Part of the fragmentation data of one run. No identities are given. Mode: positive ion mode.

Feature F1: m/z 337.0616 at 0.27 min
132.0031 18
138.0526 8
140.0681 12
175.0453 9
203.0766 16
204.0243 29
217.0562 7
247.0664 7
279.0559 17
337.0616 100

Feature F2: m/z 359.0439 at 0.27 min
62.9821 10
132.0031 10
199.9904 19
204.0244 12
255.0327 8
257.0482 8
269.0481 55
287.0586 15
301.0378 14
359.0437 100

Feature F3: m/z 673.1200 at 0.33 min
199.9903 9
203.0763 5
204.0247 9
279.0551 6
315.0792 64
337.0617 100
338.0645 4
381.0251 34

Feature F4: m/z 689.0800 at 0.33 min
182.0423 4
315.0794 100
316.0822 5
353.0353 24
396.9935 14

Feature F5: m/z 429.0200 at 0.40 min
56.9653 7
199.0751 9
225.0549 26
243.0650 30
261.0756 7
269.0443 16
287.0546 59
305.0648 20
331.0445 100
332.0474 6

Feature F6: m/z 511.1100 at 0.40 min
198.1682 4
225.0548 8
227.0687 5
243.0653 21
261.0754 4
269.0445 8
287.0542 39
305.0639 16
331.0447 100
483.1992 4

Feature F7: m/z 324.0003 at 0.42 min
158.9590 15
181.9511 15
196.9989 18
198.9540 19
212.9697 12
238.0015 14
239.0088 17
264.9878 100
282.9986 11
324.0012 27

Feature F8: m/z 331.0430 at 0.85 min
56.9652 56
199.0757 22
201.0547 10
225.0547 74
243.0654 79
261.0750 11
269.0442 28
287.0545 100
305.0644 42
331.0454 58

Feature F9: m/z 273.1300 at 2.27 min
58.0656 35
81.0698 6
84.9596 6
123.1167 9
273.1303 100

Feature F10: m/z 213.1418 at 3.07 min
88.0759 18
90.9033 8
129.0479 12
131.9297 29
141.0000 5
145.0432 26
149.9404 100
195.1310 7
197.1107 5
213.1417 69

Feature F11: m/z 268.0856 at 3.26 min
88.1073 4
90.0652 5
90.9556 4
216.9184 5
227.0594 54
245.0693 100
251.3122 6
263.0800 47

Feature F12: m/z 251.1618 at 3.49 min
107.9286 3
158.1460 3
229.0753 3
251.1616 100

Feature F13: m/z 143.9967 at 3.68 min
84.9597 84
97.0076 25
102.9702 22
120.0235 51
120.9808 10
121.9658 10
122.0191 100

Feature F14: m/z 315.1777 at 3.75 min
51.9729 1
74.0265 1
108.1340 1
227.1178 6
255.1110 2
287.1384 2
315.1772 100

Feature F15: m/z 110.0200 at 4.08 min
67.0546 5
72.9374 4
77.9988 5
87.0041 100
90.9476 4
96.0093 13

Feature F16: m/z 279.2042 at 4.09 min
50.9519 5
80.9477 11
165.1333 8
279.2040 100

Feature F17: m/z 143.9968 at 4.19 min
60.9580 6
79.0180 14
84.9598 83
88.0231 9
97.0076 24
102.9702 22
120.0236 52
120.9806 9
121.9660 18
122.0191 100

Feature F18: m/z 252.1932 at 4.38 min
89.9191 4
149.0962 6
189.1273 5
209.1168 21
210.1197 15
211.9396 5
235.1326 7
252.1929 100

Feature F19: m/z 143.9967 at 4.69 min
62.9294 12
79.0180 21
84.9597 77
88.0230 21
97.0076 17
102.9703 17
103.9555 9
120.0235 40
121.9660 89
122.0192 100

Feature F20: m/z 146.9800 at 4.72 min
64.9276 27
105.9537 8
119.0853 5
121.9663 3
122.0193 9
123.0226 3
123.9643 100
124.0149 33
128.9508 3
146.9804 4

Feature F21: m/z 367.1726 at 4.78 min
56.9648 6
180.8903 6
264.9883 12
324.0026 13
367.1711 100

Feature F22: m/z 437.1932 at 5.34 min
107.9353 7
114.1463 6
161.0066 5
230.0148 5
259.9172 10
263.9502 6
313.3037 6
349.9467 6
437.1934 100

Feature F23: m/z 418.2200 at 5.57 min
119.0854 100
120.0888 65
121.0922 18
140.0373 3

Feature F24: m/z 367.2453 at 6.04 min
52.9477 2
70.9928 3
214.0262 3
264.9876 12
277.8109 3
286.2469 3
324.0022 7
367.2457 100

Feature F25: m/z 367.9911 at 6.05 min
189.0741 28
264.9883 100
272.0974 39
309.1505 56
324.0009 36

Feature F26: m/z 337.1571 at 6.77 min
81.0701 7
218.8686 8
253.0875 7
255.1047 5
269.0845 6
271.0993 26
273.1146 46
291.1250 100
309.1349 12
314.1411 24

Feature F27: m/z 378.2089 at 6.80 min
55.9868 6
129.8782 7
223.9465 8
230.1075 9
266.9570 8
335.1671 63
337.1820 96
355.1924 100
374.3534 8

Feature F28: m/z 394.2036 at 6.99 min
261.9529 3
351.1625 10
353.1771 54
369.1700 6
371.1879 100
372.1910 15
388.7970 3

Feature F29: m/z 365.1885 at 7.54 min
72.9374 8
279.1036 18
281.1195 27
283.1344 11
299.1299 28
301.1456 100
302.1485 9
319.1565 89
320.1599 7
337.1669 8

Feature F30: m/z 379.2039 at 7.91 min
72.9374 5
90.9476 5
293.1188 30
295.1357 39
297.1497 9
313.1448 21
315.1609 100
316.1640 7
333.1716 58
337.1714 22

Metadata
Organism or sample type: Rattus norvegicus
Acquired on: Q Exactive
Preparation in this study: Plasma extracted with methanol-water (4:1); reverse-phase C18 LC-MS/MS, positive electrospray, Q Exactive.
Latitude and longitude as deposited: 40.10 N, 102.50 W
Light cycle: circadian disruption
Time: day 60
Material: blood plasma
Extract: methanol-water (4:1)
Method: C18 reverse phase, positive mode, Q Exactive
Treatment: control diet
Strain: Sprague-Dawley
Project: ONR Primary - Rat - plasma
